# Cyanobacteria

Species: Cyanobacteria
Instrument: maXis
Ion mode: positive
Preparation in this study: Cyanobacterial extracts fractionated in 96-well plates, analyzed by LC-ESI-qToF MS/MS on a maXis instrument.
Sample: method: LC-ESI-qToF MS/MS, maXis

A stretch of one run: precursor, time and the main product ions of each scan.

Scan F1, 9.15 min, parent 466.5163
[(463.776,100); (445.363,70); (463.314,69); (427.356,64); (446.358,62); (447.806,54); (131.091,47); (399.232,45); (425.338,45); (185.142,44); (186.985,43); (251.179,43); (337.285,43); (417.832,43)]

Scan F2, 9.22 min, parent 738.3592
[(158.967,100); (390.272,98); (735.478,74); (183.145,59); (735.438,53); (265.972,52); (143.113,49); (223.095,49); (336.257,49); (155.087,48); (226.951,48); (629.424,48); (425.461,47); (375.247,47)]

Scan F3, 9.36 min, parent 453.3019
[(206.185,100); (451.277,99); (270.890,90); (172.114,75); (128.952,74); (182.088,74); (413.258,72); (419.425,72); (340.175,67); (419.258,67); (411.292,65); (139.070,64); (261.191,62); (379.256,60)]

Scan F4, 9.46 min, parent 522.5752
[(350.266,100); (270.306,90); (221.218,59); (177.108,54); (141.133,49); (391.058,48); (353.139,46); (484.355,46); (299.086,45); (220.931,44); (355.277,43); (444.358,43); (446.369,43); (184.032,42)]

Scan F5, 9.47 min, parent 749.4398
[(386.231,100); (747.516,40); (376.246,15); (165.069,12); (746.496,12); (260.044,11); (358.170,10); (615.886,10); (387.242,10); (217.083,10); (406.254,10); (486.342,10); (234.905,9); (336.267,9)]

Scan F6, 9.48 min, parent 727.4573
[(376.246,100); (377.248,25); (360.250,24); (378.247,12); (374.284,8); (402.223,8); (297.166,7); (367.306,7); (252.876,7); (288.147,7); (374.232,7); (725.447,7); (257.114,7); (724.492,7)]

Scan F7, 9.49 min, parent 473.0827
[(471.106,100); (172.114,25); (116.054,24); (286.040,14); (459.319,13); (232.129,11); (442.272,9); (266.276,8); (289.131,8); (400.287,8); (128.144,7); (200.956,7); (471.343,7); (441.268,7)]

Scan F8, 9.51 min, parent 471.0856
[(172.114,100); (116.051,42); (173.123,30); (128.143,28); (288.034,28); (395.157,21); (469.377,20); (468.541,18); (334.206,16); (397.152,15); (154.083,15); (280.852,15); (433.479,15); (468.378,15)]

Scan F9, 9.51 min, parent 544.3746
[(374.265,100); (486.348,25); (372.245,24); (183.080,22); (365.691,21); (164.071,21); (252.873,20); (542.578,19); (175.012,18); (224.157,18); (166.083,18); (540.317,18); (185.156,17); (221.115,17)]

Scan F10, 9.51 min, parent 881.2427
[(471.105,100); (473.101,59); (472.105,40); (172.115,24); (474.102,16); (475.099,10); (286.030,3); (288.030,3); (265.965,3); (476.105,3); (116.052,3); (226.958,3); (128.142,2)]

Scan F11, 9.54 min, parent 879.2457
[(471.105,100); (473.103,62); (472.108,25); (172.115,15); (474.107,13); (475.098,12); (286.039,6); (173.117,3); (116.052,2)]

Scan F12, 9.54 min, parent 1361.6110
[(366.293,100); (958.426,81); (366.261,71); (368.283,67); (142.089,57); (481.259,56); (447.926,52); (1340.137,52); (226.957,51); (384.290,51); (784.749,51); (356.144,48); (1335.960,47); (882.744,45)]

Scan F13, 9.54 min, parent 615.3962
[(544.392,100); (545.395,90); (167.064,28); (613.339,26); (374.263,23); (121.087,19); (133.085,19); (314.244,19); (230.143,18); (611.933,18); (411.361,17); (613.455,17); (547.413,17); (611.869,17)]

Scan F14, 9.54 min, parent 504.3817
[(502.349,100); (188.100,69); (436.725,62); (302.811,56); (323.153,56); (457.301,56); (236.895,52); (342.189,47); (494.112,44); (184.891,43); (230.130,43); (373.186,43); (447.901,43); (464.318,43)]

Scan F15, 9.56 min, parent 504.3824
[(502.350,100); (184.890,40); (155.072,38); (470.779,36); (434.289,35); (433.372,34); (197.975,31); (168.078,30); (457.318,30); (354.236,30); (372.172,29); (388.878,29); (427.342,28); (174.943,28)]

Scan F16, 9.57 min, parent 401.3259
[(381.350,100); (399.357,87); (191.140,45); (253.196,39); (107.086,33); (119.086,32); (127.079,31); (232.172,31); (318.238,31); (109.102,30); (248.078,30); (201.001,29); (253.250,29); (383.331,29)]

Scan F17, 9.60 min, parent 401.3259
[(399.363,100); (381.353,80); (159.118,42); (383.359,28); (399.206,27); (382.355,22); (173.130,20); (161.133,17); (121.099,16); (255.207,15); (119.086,15); (96.089,15); (177.123,13); (288.134,13)]

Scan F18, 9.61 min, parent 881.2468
[(471.104,100); (473.102,52); (472.106,20); (172.113,12); (474.106,11); (475.105,9); (286.035,8); (116.056,7); (879.548,7); (298.863,7); (200.987,6); (268.023,6); (200.952,6); (226.950,6)]

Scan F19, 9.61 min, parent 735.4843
[(336.253,100); (337.258,32); (144.104,18); (735.488,18); (382.265,17); (184.891,17); (193.158,16); (158.961,16); (165.162,13); (124.087,11); (216.931,11); (383.280,11); (111.050,11); (314.081,11)]

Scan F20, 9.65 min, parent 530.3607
[(360.250,100); (361.254,38); (226.946,22); (166.106,19); (376.251,18); (358.231,17); (302.177,16); (508.849,16); (232.138,16); (177.113,15); (388.234,15); (439.339,14); (364.174,14); (250.110,13)]

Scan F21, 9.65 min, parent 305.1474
[(219.992,100); (281.696,94); (141.987,78); (152.978,76); (303.141,49)]

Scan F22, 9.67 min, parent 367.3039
[(351.269,100); (350.270,79); (365.173,47); (142.087,37); (158.079,36); (159.127,35); (341.964,31); (365.141,31); (223.024,30); (109.098,29); (327.198,28); (352.250,28); (130.993,27); (297.077,27)]

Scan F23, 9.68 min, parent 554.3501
[(336.251,100); (551.358,82); (552.355,78); (551.929,62); (337.256,52); (243.154,49); (171.068,37); (107.971,36); (552.460,36); (139.112,35); (552.649,34); (187.009,33); (254.149,33); (265.180,33)]

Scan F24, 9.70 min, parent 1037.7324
[(530.381,100); (531.386,38); (532.388,14); (360.254,6); (226.955,3); (530.243,2); (361.249,2)]

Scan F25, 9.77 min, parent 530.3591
[(528.374,100); (465.222,95); (527.394,75); (521.360,55); (528.419,54); (360.247,50); (504.371,50); (232.139,45); (226.950,44); (236.053,44); (188.103,44); (334.970,44); (166.090,43); (460.296,43)]

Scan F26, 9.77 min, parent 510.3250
[(507.324,100); (508.340,77); (508.539,56); (508.590,54); (508.746,54); (423.316,51); (276.171,49); (471.087,49); (144.076,45); (286.178,45); (507.288,44); (297.036,44); (339.317,44); (373.220,44)]

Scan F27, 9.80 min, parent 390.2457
[(367.096,100); (166.097,85); (150.094,79); (185.102,78); (168.091,75); (309.263,71); (317.323,68); (388.246,68); (222.105,65); (330.250,60); (134.092,59); (302.195,59); (149.016,57); (376.193,56)]

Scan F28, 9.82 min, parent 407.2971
[(352.244,100); (119.093,74); (161.131,70); (213.049,70); (405.199,68); (135.002,64); (139.143,62); (405.250,59); (338.135,58); (309.292,57); (291.274,55); (377.272,53); (404.247,53); (389.327,50)]

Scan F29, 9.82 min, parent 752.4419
[(457.335,100); (749.535,86); (318.133,84); (582.380,84); (750.470,84); (610.388,75); (581.385,74); (144.108,66); (376.268,66); (390.264,66); (285.120,64); (350.266,64); (374.274,63); (609.371,63)]

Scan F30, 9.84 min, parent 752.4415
[(581.382,100); (609.371,93); (257.097,62); (375.250,58); (610.381,55); (261.134,53); (609.410,47); (582.372,44); (748.528,42); (250.116,40); (368.209,37); (363.191,36); (469.430,36); (612.390,36)]

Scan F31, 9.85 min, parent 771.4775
[(390.260,100); (498.899,38); (374.267,34); (391.269,33); (656.391,23); (566.888,22); (221.104,21); (769.478,19); (195.103,18); (226.953,17); (430.915,17); (126.112,16); (520.336,15); (304.125,15)]

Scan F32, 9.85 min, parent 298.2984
[(185.858,100); (283.182,94); (167.064,90); (231.073,85); (209.081,81); (219.099,81); (103.038,75); (257.239,75)]

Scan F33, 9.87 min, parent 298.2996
[(184.887,100); (257.248,61); (213.996,45); (296.153,37); (283.178,36); (109.103,35); (161.133,34); (161.030,32); (177.108,31); (227.946,31); (258.272,31); (169.114,30); (253.183,30); (296.319,29)]

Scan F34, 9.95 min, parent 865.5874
[(861.566,100); (158.971,64); (381.251,58); (860.595,58); (606.870,57); (248.210,56); (627.370,56); (375.239,53); (542.264,52); (142.092,51); (506.305,51); (625.876,51); (862.043,49); (228.263,47)]

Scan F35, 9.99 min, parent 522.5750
[(520.298,100); (385.999,95); (226.960,92); (234.929,92); (389.301,89); (252.877,87); (354.924,87); (283.315,79); (301.175,76); (271.325,74); (142.087,73); (215.080,73); (270.315,73); (315.172,69)]

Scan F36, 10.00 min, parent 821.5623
[(817.631,100); (226.950,69); (818.531,67); (293.123,66); (233.167,64); (306.141,61); (109.100,58); (753.485,57); (329.259,54); (410.484,50); (410.307,49); (411.473,49); (407.254,48); (432.204,45)]

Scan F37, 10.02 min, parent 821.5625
[(430.923,100); (226.959,81); (532.362,71); (470.319,55); (537.885,55); (749.927,55); (480.263,54); (689.903,54); (715.421,54); (819.571,54); (364.258,52); (362.927,51); (557.415,51); (267.199,49)]

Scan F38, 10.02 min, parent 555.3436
[(553.379,100); (553.318,99); (552.362,91); (203.114,76); (516.449,75); (516.332,71); (151.080,69); (388.286,69); (518.825,68); (200.942,67); (248.197,65); (430.222,64); (184.883,63); (226.948,61)]

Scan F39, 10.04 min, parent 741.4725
[(390.262,100); (376.246,52); (391.267,38); (374.263,21); (360.251,12); (377.246,11); (375.266,11); (180.063,9); (236.089,9); (164.064,9); (406.254,9); (226.950,7); (392.267,6); (166.077,6)]

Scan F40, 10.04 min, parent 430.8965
[(226.952,100); (429.317,82); (294.938,39); (141.133,30); (429.362,29); (311.287,28); (212.155,25); (158.962,24); (144.105,22); (383.289,21); (291.892,21); (297.016,21); (428.387,20); (429.261,20)]

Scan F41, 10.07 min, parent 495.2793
[(226.952,100); (454.373,27); (236.980,23); (455.140,22); (493.549,22); (404.229,22); (463.319,21); (463.268,20); (158.967,19); (195.116,19); (471.807,19); (493.315,19); (413.247,18); (415.259,18)]

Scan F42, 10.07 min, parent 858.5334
[(520.321,100); (521.328,39); (406.257,20); (407.260,20); (226.952,17); (390.267,17); (856.557,13); (466.537,12); (372.245,12); (388.237,11); (385.242,10); (855.552,10); (469.403,8); (469.278,8)]

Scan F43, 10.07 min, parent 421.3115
[(418.250,100); (419.275,80); (419.325,75); (341.218,72); (398.987,70); (268.961,68); (419.751,59); (402.340,57); (275.160,53); (308.868,51); (403.322,51); (149.028,49); (220.929,48); (175.133,47)]

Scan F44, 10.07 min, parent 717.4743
[(306.130,100); (307.139,14); (166.085,13); (420.276,12); (250.098,11); (715.426,11); (519.346,9); (447.900,9); (158.966,9); (446.882,9); (307.188,9); (164.068,9); (580.280,8); (715.510,8)]

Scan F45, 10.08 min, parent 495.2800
[(226.950,100); (362.926,35); (453.372,35); (492.584,24); (158.969,22); (471.376,20); (493.305,20); (493.551,18); (207.134,18); (439.380,18); (455.142,17); (492.290,17); (174.875,16); (188.105,16)]

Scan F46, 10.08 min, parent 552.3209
[(390.258,100); (391.266,89); (550.628,84); (166.083,64); (372.239,53); (374.265,45); (414.275,45); (163.112,43); (550.391,42); (167.083,41); (294.132,36); (331.179,34); (473.359,33); (457.279,32)]

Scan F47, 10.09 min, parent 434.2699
[(374.272,100); (375.263,30); (209.195,26); (226.959,26); (252.127,24); (262.991,22); (184.889,21); (185.882,21); (168.050,20); (144.098,20); (279.153,20); (226.939,19); (125.113,19); (312.301,19)]

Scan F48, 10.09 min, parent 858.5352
[(520.323,100); (521.332,34); (406.252,30); (390.256,16); (226.949,15); (522.327,10); (856.563,9); (327.219,9); (413.268,7); (634.865,7); (407.258,7); (469.291,7); (470.267,7); (467.531,6)]

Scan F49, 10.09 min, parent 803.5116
[(413.265,100); (414.267,22); (301.141,14); (302.148,7); (376.241,6); (390.266,6); (226.955,5); (192.921,5); (496.339,4); (571.381,4); (415.190,4); (350.262,4); (413.429,4); (480.541,4)]

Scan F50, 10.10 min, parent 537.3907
[(495.299,100); (496.299,34); (535.383,17); (507.840,10); (535.787,10); (535.324,8); (284.301,8); (501.783,8); (235.155,8); (265.971,8); (267.983,8); (473.770,8); (142.084,7); (362.926,7)]

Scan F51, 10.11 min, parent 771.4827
[(390.262,100); (391.265,27); (544.399,18); (572.394,16); (250.107,9); (166.084,8); (374.264,7); (573.400,6); (545.400,6); (222.109,5); (392.262,4); (430.910,4); (498.905,4); (226.951,4)]

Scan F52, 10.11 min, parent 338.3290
[(321.319,100); (128.106,34); (226.218,31); (322.315,31); (233.230,30); (153.126,27); (163.149,27); (221.230,26); (170.159,26); (254.243,25); (303.303,25); (240.229,24); (184.168,23); (198.189,23)]

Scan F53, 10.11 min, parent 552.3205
[(390.264,100); (550.630,59); (372.251,53); (166.085,51); (374.266,45); (222.116,43); (391.264,34); (166.121,21); (418.269,19); (358.235,18); (373.253,17); (133.106,16); (549.471,16); (303.133,15)]

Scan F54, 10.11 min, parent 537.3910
[(495.300,100); (496.307,55); (535.322,37); (265.956,27); (173.083,19); (398.173,19); (166.165,18); (286.310,17); (371.232,17); (495.555,17); (517.376,16); (535.474,16); (312.325,16); (517.222,16)]

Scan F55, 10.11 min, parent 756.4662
[(753.503,100); (754.500,91); (375.252,72); (388.206,61); (390.260,51); (557.376,46); (376.255,36); (374.271,23); (420.270,18); (558.381,18); (391.263,15); (389.206,13); (692.487,12); (274.244,12)]

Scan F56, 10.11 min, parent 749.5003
[(350.269,100); (351.273,30); (142.087,23); (413.267,16); (144.103,14); (382.260,13); (352.280,12); (217.105,10); (179.179,8); (145.103,7); (189.163,7); (386.239,6); (434.284,6); (747.512,6)]

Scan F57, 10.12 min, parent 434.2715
[(226.952,100); (374.270,57); (375.314,39); (252.876,37); (353.297,36); (431.407,35); (431.767,35); (305.239,33); (375.268,33); (283.262,33); (320.076,33); (208.178,32); (215.799,32); (149.023,31)]

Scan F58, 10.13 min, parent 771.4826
[(390.263,100); (544.396,19); (572.387,14); (391.266,13); (250.106,10); (374.272,8); (498.906,8); (362.926,7); (226.950,5); (573.401,5); (166.083,5); (566.882,4); (222.109,4); (392.269,4)]

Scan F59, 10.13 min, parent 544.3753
[(374.267,100); (542.587,16); (337.945,13); (471.268,12); (375.272,12); (159.105,11); (510.364,11); (542.379,11); (541.337,11); (437.383,10); (360.351,10); (198.959,9); (269.991,9); (345.218,9)]

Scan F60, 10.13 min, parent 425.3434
[(159.117,100); (288.926,60); (402.233,60); (359.143,59); (293.294,57); (330.247,55); (254.055,53); (385.208,53); (423.240,52); (413.749,49); (301.127,48); (381.336,48); (275.940,47); (337.134,46)]

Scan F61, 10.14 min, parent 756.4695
[(375.255,100); (557.381,97); (753.499,91); (754.504,64); (420.279,39); (390.264,23); (306.144,21); (558.387,19); (220.093,18); (250.105,18); (388.204,17); (559.384,16); (142.097,15); (529.397,15)]

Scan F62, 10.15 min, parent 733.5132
[(350.279,100); (730.553,98); (731.400,98); (430.915,86); (731.516,74); (307.280,62); (567.412,62); (364.252,60); (217.106,59); (364.289,59); (516.368,59); (109.107,58); (143.080,58); (144.096,58)]

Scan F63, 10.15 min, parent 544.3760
[(374.267,100); (375.269,28); (121.046,13); (390.258,11); (221.098,9); (376.269,9); (164.068,9); (193.124,8); (204.102,8); (345.228,7); (516.359,6); (166.085,6); (214.156,6); (215.074,5)]

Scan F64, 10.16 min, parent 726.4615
[(375.249,100); (376.254,42); (353.259,17); (723.492,16); (492.291,15); (724.468,14); (420.265,14); (645.476,13); (315.229,12); (258.161,12); (376.305,12); (577.307,12); (275.186,11); (299.231,11)]

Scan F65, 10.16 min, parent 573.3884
[(235.090,100); (177.150,89); (259.160,89); (321.180,89); (189.124,87); (391.306,87); (300.964,86); (570.474,86); (372.160,83); (391.062,83); (143.004,81); (549.416,75); (123.090,73); (203.000,73)]

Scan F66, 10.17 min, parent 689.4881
[(687.502,100); (687.395,83); (460.339,78); (687.595,77); (267.195,74); (95.083,71); (544.391,71); (687.430,71); (686.439,69); (686.471,68); (687.331,68); (676.900,66); (141.057,62); (319.243,62)]

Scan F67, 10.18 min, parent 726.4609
[(375.251,100); (376.252,53); (492.299,17); (724.420,16); (723.423,14); (724.470,13); (430.914,11); (194.078,11); (546.402,11); (164.071,11); (419.269,10); (376.401,10); (655.960,10); (204.172,10)]

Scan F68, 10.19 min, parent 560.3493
[(558.567,100); (226.952,73); (490.050,69); (524.854,69); (558.408,63); (150.977,61); (517.230,53); (557.432,53); (425.369,52); (150.128,51); (218.923,51); (390.228,47); (557.389,47); (411.270,46)]

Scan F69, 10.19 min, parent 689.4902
[(459.352,100); (544.386,63); (226.951,59); (336.243,54); (687.423,53); (687.562,53); (687.388,45); (265.922,44); (360.247,43); (686.091,42); (467.980,38); (686.398,37); (200.951,36); (461.371,36)]

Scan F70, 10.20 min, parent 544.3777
[(374.267,100); (375.269,26); (164.068,9); (376.273,5); (121.052,5); (390.257,4); (372.251,4)]

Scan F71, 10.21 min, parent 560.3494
[(558.558,100); (270.968,69); (135.006,64); (467.344,62); (324.149,60); (444.240,60); (515.923,60); (372.263,54); (344.869,53); (428.281,53); (279.214,52); (289.215,48); (557.357,48); (250.104,47)]

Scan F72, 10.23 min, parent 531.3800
[(529.391,100); (333.159,21); (350.284,17); (334.180,14); (528.457,14); (184.072,14); (188.095,14); (463.053,14); (258.187,13); (419.270,13); (443.741,13); (463.421,13); (478.341,13); (528.565,13)]

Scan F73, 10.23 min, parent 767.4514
[(226.952,100); (375.260,98); (596.397,81); (164.072,77); (416.209,74); (765.557,66); (374.266,64); (318.128,60); (498.899,60); (158.963,55); (390.255,54); (597.380,52); (763.437,50); (624.380,49)]

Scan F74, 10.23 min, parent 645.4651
[(350.265,100); (122.093,61); (643.575,61); (139.824,50); (157.130,46); (233.161,46); (403.241,45); (472.100,43); (643.925,39); (226.957,39); (354.823,37); (400.175,37); (440.971,37); (372.271,36)]

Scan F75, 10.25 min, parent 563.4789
[(362.927,100); (561.387,83); (430.914,65); (226.952,57); (350.264,43); (294.937,37); (158.965,33); (561.331,32); (561.239,28); (560.379,28); (561.460,22); (485.253,18); (490.333,18); (337.117,17)]

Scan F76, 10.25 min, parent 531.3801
[(529.402,100); (529.387,70); (528.547,43); (361.200,42); (433.268,36); (276.094,34); (142.084,32); (171.060,32); (124.107,32); (521.387,32); (307.094,31); (529.822,30); (140.142,29); (226.966,29)]

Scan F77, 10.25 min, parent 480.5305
[(256.302,100); (155.141,82); (441.291,75); (297.934,71); (446.284,71); (367.362,69); (478.776,66); (194.938,65); (477.428,65); (444.819,61); (478.301,61); (232.138,60); (254.174,60); (242.283,58)]

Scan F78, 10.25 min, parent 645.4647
[(643.478,100); (372.255,90); (643.367,73); (643.430,68); (257.832,67); (136.120,66); (224.145,62); (256.129,57); (642.374,56); (172.118,54); (442.307,54); (374.261,51); (473.298,51); (262.178,50)]

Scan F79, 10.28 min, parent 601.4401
[(599.407,100); (598.291,99); (599.292,68); (598.906,52); (372.265,44); (226.951,40); (465.236,35); (362.923,34); (122.096,30); (142.086,29); (554.400,26); (240.167,26); (193.118,25); (211.134,25)]

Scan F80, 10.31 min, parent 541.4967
[(505.490,100); (523.502,100); (419.275,75); (455.469,74); (539.594,70); (163.145,62); (293.137,60); (473.494,58); (193.115,54); (270.983,54); (473.460,53); (403.242,49); (539.325,47); (397.286,45)]

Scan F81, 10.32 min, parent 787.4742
[(671.381,100); (226.958,37); (672.387,36); (785.539,24); (673.383,19); (373.253,17); (785.494,17); (724.469,17); (784.500,17); (388.247,16); (391.291,14); (438.207,14); (265.106,14); (456.855,14)]

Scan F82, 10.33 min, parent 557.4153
[(555.296,100); (226.950,99); (213.112,90); (194.164,87); (554.865,82); (555.387,81); (163.097,72); (522.325,72); (515.346,71); (554.377,69); (223.063,66); (421.004,66); (220.938,65); (276.231,65)]

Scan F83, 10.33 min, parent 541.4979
[(419.280,100); (538.591,80); (271.155,76); (455.457,64); (506.502,61); (523.438,61); (282.168,50); (456.463,48); (397.301,46); (283.262,45); (123.136,42); (109.098,39); (487.490,38); (403.255,36)]

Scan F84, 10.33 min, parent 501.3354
[(226.953,100); (158.964,51); (362.927,37); (388.856,35); (376.253,34); (179.179,29); (384.290,28); (150.128,27); (362.722,27); (437.241,27); (466.309,27); (498.816,27); (295.954,26); (375.260,25)]

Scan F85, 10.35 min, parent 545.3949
[(543.402,100); (293.135,11); (171.061,10); (488.489,6); (199.092,6); (419.289,6); (226.951,5); (374.261,5); (294.156,5); (375.210,5); (403.238,5); (507.495,5); (399.301,5); (347.192,5)]

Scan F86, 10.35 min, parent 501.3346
[(226.951,100); (434.293,53); (437.237,35); (375.240,33); (417.281,29); (232.130,28); (499.383,28); (498.349,28); (470.274,27); (227.952,25); (430.910,25); (377.228,24); (498.314,24); (276.158,23)]

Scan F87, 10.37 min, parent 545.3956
[(543.401,100); (199.096,13); (419.272,12); (293.137,8); (333.168,8); (420.279,7); (417.257,6); (399.292,6); (320.155,5); (508.518,5); (347.177,5); (193.118,5); (158.961,5); (456.455,5)]

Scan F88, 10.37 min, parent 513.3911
[(226.951,100); (510.352,77); (510.573,65); (472.386,64); (510.843,63); (511.366,63); (490.589,54); (511.559,54); (107.969,50); (422.291,48); (193.126,47); (244.161,44); (471.382,43); (511.204,43)]

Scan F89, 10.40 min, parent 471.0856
[(469.386,100); (172.118,34); (469.292,17); (395.154,12); (404.794,11); (427.283,11); (428.290,10); (463.830,9); (390.249,9); (135.009,8); (201.157,8); (162.995,8); (128.142,8); (327.231,8)]

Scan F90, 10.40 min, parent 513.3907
[(226.949,100); (471.378,84); (311.939,66); (471.113,63); (243.947,62); (511.358,59); (172.122,49); (448.997,47); (347.161,43); (184.891,42); (510.847,42); (133.088,40); (287.804,40); (430.371,40)]

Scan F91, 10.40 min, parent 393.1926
[(390.258,100); (391.262,44); (197.131,38); (253.234,29); (269.223,28); (167.031,23); (174.058,22); (240.973,22); (391.339,22); (158.964,21); (256.216,21); (303.840,20); (260.941,20); (320.878,19)]
